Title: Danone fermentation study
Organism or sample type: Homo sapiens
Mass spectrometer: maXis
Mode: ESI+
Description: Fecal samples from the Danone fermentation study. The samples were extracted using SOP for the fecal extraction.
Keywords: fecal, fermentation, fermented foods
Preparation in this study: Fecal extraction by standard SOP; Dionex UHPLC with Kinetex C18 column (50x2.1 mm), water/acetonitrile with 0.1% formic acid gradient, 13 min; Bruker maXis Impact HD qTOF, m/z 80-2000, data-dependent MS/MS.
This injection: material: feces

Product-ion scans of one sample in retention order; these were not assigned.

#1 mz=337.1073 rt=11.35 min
mass rel_int
98.9873 21
194.8530 19
218.0480 18
236.0922 19
259.0653 20
296.8630 20
312.8453 26
321.8332 20
321.8766 29
328.0349 19
330.8460 238
332.7821 19
332.8383 21
337.1045 1000

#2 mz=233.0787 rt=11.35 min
mass rel_int
105.0336 78
106.0399 97
160.9808 97
166.9647 90
170.9131 115
176.9985 81
179.0008 69
186.9336 69
194.9259 78
205.9417 75
209.0632 165
211.9358 215
229.9518 72
233.0803 1000

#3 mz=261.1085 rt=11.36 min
mass rel_int
143.1048 204
155.9805 72
167.0233 75
180.0274 72
187.9258 69
216.8987 93
225.9192 123
226.8860 69
232.8966 69
238.9202 60
244.7530 78
256.8981 93
256.9423 153
261.1055 1000

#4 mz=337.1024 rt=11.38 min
mass rel_int
98.9834 52
154.9425 11
228.9736 15
243.7983 11
249.8799 11
268.8993 12
291.9041 10
292.8833 13
312.8376 23
314.8756 10
330.8461 124
330.9085 10
334.0610 10
337.1043 1000

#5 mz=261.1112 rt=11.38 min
mass rel_int
105.0313 109
120.9267 88
125.0828 70
195.9712 94
200.9321 85
215.9911 61
231.0226 61
233.0178 100
237.9407 52
238.8988 91
239.9317 52
255.9322 64
261.1109 1000

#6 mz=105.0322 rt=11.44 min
mass rel_int
77.0409 82
93.1342 47
95.0490 86
105.0340 1000

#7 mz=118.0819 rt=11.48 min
mass rel_int
75.9382 68
96.9469 95
97.9932 74
113.9643 102
118.0856 1000

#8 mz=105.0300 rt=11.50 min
mass rel_int
77.0393 170
88.0023 55
90.0205 81
95.0494 100
105.0332 1000

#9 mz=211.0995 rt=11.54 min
mass rel_int
89.0601 35
105.0333 436
149.0600 1000
150.0626 122
170.9973 22
175.1001 24
188.9237 44
211.0955 51

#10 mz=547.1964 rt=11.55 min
mass rel_int
115.9589 152
149.0579 84
175.1900 86
261.1137 79
337.1027 1000
339.1189 95
420.7634 113
451.0500 102
457.7701 75
471.0710 73
480.7433 73
526.4959 75
526.9649 91
526.9962 219

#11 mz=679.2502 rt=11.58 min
mass rel_int
233.0731 51
280.0234 51
294.8303 69
337.1032 604
338.1021 98
348.6747 56
361.9852 47
365.0570 87
365.1369 1000
366.1362 203
367.1358 109
403.9441 74
416.1012 61
507.7560 52

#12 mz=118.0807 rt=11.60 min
mass rel_int
86.9471 833
94.9420 958
115.9603 1000

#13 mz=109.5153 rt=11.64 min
mass rel_int
86.0055 194
87.0038 400
87.1021 99
96.0101 1000
97.0109 81
99.0137 235
100.0239 49

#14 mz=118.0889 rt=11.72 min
mass rel_int
107.9798 152
113.9615 108
118.0859 1000

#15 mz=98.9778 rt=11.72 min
mass rel_int
80.9731 853
87.0057 609
90.9468 183
96.0093 1000

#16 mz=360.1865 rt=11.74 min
mass rel_int
105.0335 273
106.0317 25
163.0746 1000
164.0753 118
187.1312 26
213.9298 39
246.9918 24
262.8842 26
267.8802 34
292.9019 23
295.1480 29
314.8683 25
332.8753 27
334.8375 24

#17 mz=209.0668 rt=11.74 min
mass rel_int
95.0471 67
97.9863 72
105.0354 260
127.1136 67
149.0584 1000
163.1078 67
165.1182 65
178.0410 91
181.0323 55
192.1511 65
197.0107 62
202.9799 77
203.9489 84
209.0685 99

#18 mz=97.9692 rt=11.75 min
mass rel_int
76.0218 167
87.0038 1000
95.9838 142
96.0097 191

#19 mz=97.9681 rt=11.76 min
mass rel_int
87.0046 1000
96.0105 358
97.9677 150

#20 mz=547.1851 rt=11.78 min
mass rel_int
110.9535 60
133.9671 70
233.0810 75
234.0840 95
245.9358 75
269.3132 64
327.1587 70
337.0542 104
337.1058 1000
338.1115 131
339.1035 112
409.9735 68
513.9499 62
526.9888 70

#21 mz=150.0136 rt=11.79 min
mass rel_int
105.0346 1000
106.0402 241
121.0350 52
127.0167 54
127.9712 88
140.9542 85

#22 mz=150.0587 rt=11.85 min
mass rel_int
95.0505 42
105.0330 1000
110.9557 55
113.9591 43
122.0144 28
126.9762 32
130.0059 53
131.9316 68
132.0027 32
144.9843 57

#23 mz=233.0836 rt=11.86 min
mass rel_int
105.0350 1000
106.0373 209
140.9241 166
180.0067 281
188.9235 439
197.0117 144
201.8140 245
201.9253 209
208.0000 194
210.9355 180
211.9337 187
217.0986 180
218.0670 187
226.9709 158

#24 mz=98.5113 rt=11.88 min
mass rel_int
87.0032 1000
96.0127 275
96.5110 164
98.5123 566

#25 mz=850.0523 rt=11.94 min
mass rel_int
245.9370 88
337.9502 45
543.9547 58
543.9857 57
583.9736 68
655.9040 46
670.8611 53
675.9830 147
749.4467 50
807.9111 84
807.9980 1000
808.2010 41
808.9938 111
850.0468 276

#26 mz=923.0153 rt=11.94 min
mass rel_int
175.9879 57
247.9324 277
250.9108 62
319.9346 80
321.9299 203
341.9343 59
453.9473 105
545.9587 74
565.9628 229
677.9756 426
678.9771 64
789.9902 618
790.9917 93
923.0117 1000

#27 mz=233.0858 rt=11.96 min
mass rel_int
105.0329 1000
150.9348 198
151.0339 206
186.9301 198
187.9180 190
188.8835 262
190.9831 190
191.1045 214
192.9711 190
192.9968 206
202.1343 302
207.0251 190
209.0648 555
211.9368 373

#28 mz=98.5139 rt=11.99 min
mass rel_int
80.9706 112
85.9945 184
87.0061 257
95.9928 296
96.0087 1000
97.0128 145

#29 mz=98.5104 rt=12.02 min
mass rel_int
87.0039 1000
88.9709 193
90.9484 318
96.0124 875

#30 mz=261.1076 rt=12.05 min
mass rel_int
92.0369 500
109.1060 750
135.1050 583
154.9436 458
211.9165 542
232.9562 521
237.9558 1000
238.8798 458
238.9690 396
244.1326 333
245.2267 354

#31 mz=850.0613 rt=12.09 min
mass rel_int
431.9406 46
523.9623 58
540.7178 44
563.9519 76
583.9801 43
655.9714 123
675.9863 115
694.9381 47
767.4130 43
807.8807 58
808.0039 1000
808.9971 126
810.9970 43
830.1949 63

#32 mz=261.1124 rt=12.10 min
mass rel_int
105.0345 49
116.9665 85
143.1030 51
192.9790 62
196.9156 38
208.9460 53
213.9767 43
221.0066 49
233.9243 58
237.0635 45
253.9182 56
256.9464 38
259.1211 51
261.1126 1000

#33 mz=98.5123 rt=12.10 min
mass rel_int
87.0032 1000
96.0072 725

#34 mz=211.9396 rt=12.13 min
mass rel_int
105.0343 404
121.1071 45
124.0064 28
143.9965 48
148.9723 25
149.0591 1000
150.0626 258
151.0703 26
188.9238 66
189.9374 43
193.9232 29
194.0986 41
197.0161 31
211.9381 89

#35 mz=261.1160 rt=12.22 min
mass rel_int
107.0863 911
136.9336 559
143.1083 882
156.0536 647
163.0757 676
176.9888 647
183.1377 617
194.0081 559
220.9392 1000
236.9830 911
237.9055 824
237.9439 647
237.9858 676
259.1081 911

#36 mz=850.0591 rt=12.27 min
mass rel_int
213.9636 41
234.9669 64
245.9390 57
248.9199 47
289.9403 41
320.9138 47
397.0909 41
558.8401 45
563.9549 56
675.9690 90
698.7901 50
807.9990 1000
808.9996 133
850.0598 278

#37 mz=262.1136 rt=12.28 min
mass rel_int
80.0632 456
118.9125 526
134.9745 386
138.0566 368
142.9769 351
150.1032 666
188.9486 421
190.9561 403
200.9539 719
212.9868 386
219.9775 526
237.9470 1000
238.0520 439
241.0140 333

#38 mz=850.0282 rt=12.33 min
mass rel_int
105.0311 59
149.0613 52
245.9342 74
355.9810 48
389.9496 57
413.8446 52
451.9716 86
523.9571 67
543.9594 109
588.7896 48
591.4879 54
675.9841 106
808.0031 1000
809.0082 200

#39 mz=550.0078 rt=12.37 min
mass rel_int
95.0095 32
115.9600 61
233.0732 86
247.9371 33
336.0051 42
337.1035 1000
338.1093 182
339.0996 44
351.1563 31
394.4025 34
526.0010 40
526.9896 167
527.4912 163
527.9904 47

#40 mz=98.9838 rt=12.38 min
mass rel_int
76.9696 40
80.9719 60
82.9977 65
86.9968 101
90.9486 105
96.0097 36
96.0744 64
96.9817 52
98.9849 1000

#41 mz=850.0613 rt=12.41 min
mass rel_int
167.9401 48
175.9910 30
210.9070 31
523.2943 38
587.7803 32
609.9171 57
644.2643 29
655.3038 30
675.9803 82
692.0002 34
808.0032 1000
808.8453 37
808.9998 128
850.0524 317

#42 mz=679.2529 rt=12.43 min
mass rel_int
175.1169 49
337.1021 668
338.1095 191
344.1618 48
365.0577 43
365.1344 1000
366.1333 130
478.7610 42
481.9729 40
518.2266 40
520.0179 39
523.3926 42
584.9643 39
602.7161 52

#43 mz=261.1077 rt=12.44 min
mass rel_int
79.0549 115
131.9754 66
135.1112 76
161.0587 56
162.1384 86
178.9994 53
180.9425 95
217.1635 112
227.1630 72
229.9906 66
238.9321 62
254.9647 62
256.8838 66
261.1113 1000

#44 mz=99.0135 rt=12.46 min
mass rel_int
77.9999 120
87.0042 1000
96.0088 510

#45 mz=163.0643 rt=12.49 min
mass rel_int
95.0479 284
98.9785 81
104.9480 122
105.0336 1000
115.9615 158
116.9701 117
117.9796 135
138.9922 99
139.9814 135

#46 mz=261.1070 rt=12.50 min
mass rel_int
105.0349 404
142.9635 532
200.8919 511
215.0181 553
219.9348 383
225.1503 617
233.9255 745
237.9438 1000
246.9924 596
254.8926 362

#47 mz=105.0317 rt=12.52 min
mass rel_int
77.0365 214
95.0484 209
97.0119 61
105.0350 1000

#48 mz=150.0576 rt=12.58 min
mass rel_int
78.0414 44
97.0683 48
98.9995 48
105.0332 1000
126.9721 130
132.0033 37

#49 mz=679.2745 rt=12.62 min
mass rel_int
132.8795 98
164.0779 49
176.9962 44
252.9296 67
333.1557 46
337.1066 354
338.1173 140
365.0911 70
365.1390 1000
366.1386 208
367.1489 49
455.8307 46
591.5896 47
606.6264 46

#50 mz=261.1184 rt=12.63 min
mass rel_int
131.9750 893
168.9221 679
191.1187 679
203.1807 929
208.8818 857
209.0361 1000
209.1509 822
235.0260 857
244.1410 643

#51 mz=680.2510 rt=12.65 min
mass rel_int
85.1033 52
105.0331 42
314.0950 46
336.9221 42
336.9627 45
337.1053 312
338.1074 113
364.1235 40
365.1346 1000
366.0892 56
366.1375 274
369.0600 48
482.4260 42
512.4169 42

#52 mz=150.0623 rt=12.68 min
mass rel_int
77.0381 73
95.0476 59
104.0069 173
105.0150 62
105.0350 1000
106.0374 88
126.0484 103
126.9739 76
129.1476 50
131.0025 56
146.0070 62
148.0254 147
150.0645 604

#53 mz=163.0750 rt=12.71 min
mass rel_int
98.9532 43
102.9720 62
105.0334 461
163.0731 1000

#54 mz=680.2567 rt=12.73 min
mass rel_int
318.9742 79
337.1064 743
338.1016 56
339.1123 77
345.1549 49
357.4100 56
365.1367 1000
366.1409 250
367.1348 80
423.1007 51
474.1446 56
605.7821 67
636.9997 56
637.7234 62

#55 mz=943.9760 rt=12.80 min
mass rel_int
233.0751 95
359.9067 89
385.7229 102
400.1296 95
424.9854 89
433.7462 128
476.8433 128
483.0773 92
521.0991 115
560.7411 118
580.4791 92
825.5626 111
842.8773 92
943.9899 1000

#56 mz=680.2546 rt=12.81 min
mass rel_int
215.0227 37
253.0487 39
257.0837 36
327.0098 35
337.1070 614
338.1156 91
339.1044 35
365.1339 1000
366.1365 293
430.0109 39
439.4428 50
491.2771 46
543.1570 37
637.5402 68

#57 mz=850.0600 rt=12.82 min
mass rel_int
235.9794 69
236.9648 74
299.9299 55
319.9334 79
366.0432 75
451.9602 53
543.9671 88
563.9666 55
670.6503 49
675.9817 107
807.7886 55
807.9201 72
808.0048 1000
809.0052 253

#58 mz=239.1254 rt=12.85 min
mass rel_int
103.0361 58
105.0320 332
113.9648 66
116.9603 58
133.0900 66
151.9924 104
162.8987 61
163.0748 1000
164.0792 185
172.9477 61
188.9248 89
203.9116 61
224.1146 104
227.9634 63

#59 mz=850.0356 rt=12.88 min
mass rel_int
161.9974 35
298.9182 37
431.9555 43
431.9731 58
496.8499 41
517.6316 53
544.9492 35
563.9413 62
563.9761 46
574.8865 43
675.9791 97
808.0004 1000
808.5619 48
809.0029 288

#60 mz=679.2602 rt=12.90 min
mass rel_int
164.0767 28
337.1038 413
338.1096 75
365.1363 1000
366.1433 169
399.1031 29
439.7047 42
482.7953 26
482.9121 27
518.0816 30
542.8449 33
573.1101 28
611.0751 28
614.0123 28

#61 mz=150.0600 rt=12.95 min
mass rel_int
77.0367 86
87.0441 66
105.0072 81
105.0347 622
106.0379 205
132.0038 161
140.9457 58
148.0545 69
150.0635 1000

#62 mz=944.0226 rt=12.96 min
mass rel_int
83.0198 549
149.0553 588
250.9412 725
339.1140 647
348.9814 1000
388.8352 490
527.1336 647
535.7144 510
569.8759 725
680.7996 549
719.1444 530
808.5741 549
824.6835 549
941.2369 569

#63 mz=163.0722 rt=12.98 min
mass rel_int
95.0513 98
105.0336 905
106.0331 49
107.0838 71
123.0783 57
127.0200 109
154.9605 74
163.0745 1000

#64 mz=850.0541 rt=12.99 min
mass rel_int
214.0112 39
226.9928 47
353.0009 47
365.1351 53
369.0027 59
411.9405 55
563.9648 62
657.8666 49
675.9755 59
676.9946 53
753.9261 42
807.9995 1000
808.9954 126
850.0461 200

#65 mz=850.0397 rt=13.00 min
mass rel_int
149.0561 52
246.9222 86
315.9422 52
319.9350 52
321.9289 67
369.9470 57
451.9648 55
543.9670 78
554.8594 67
675.9794 124
676.9868 76
694.9999 55
807.9962 1000
809.0200 124
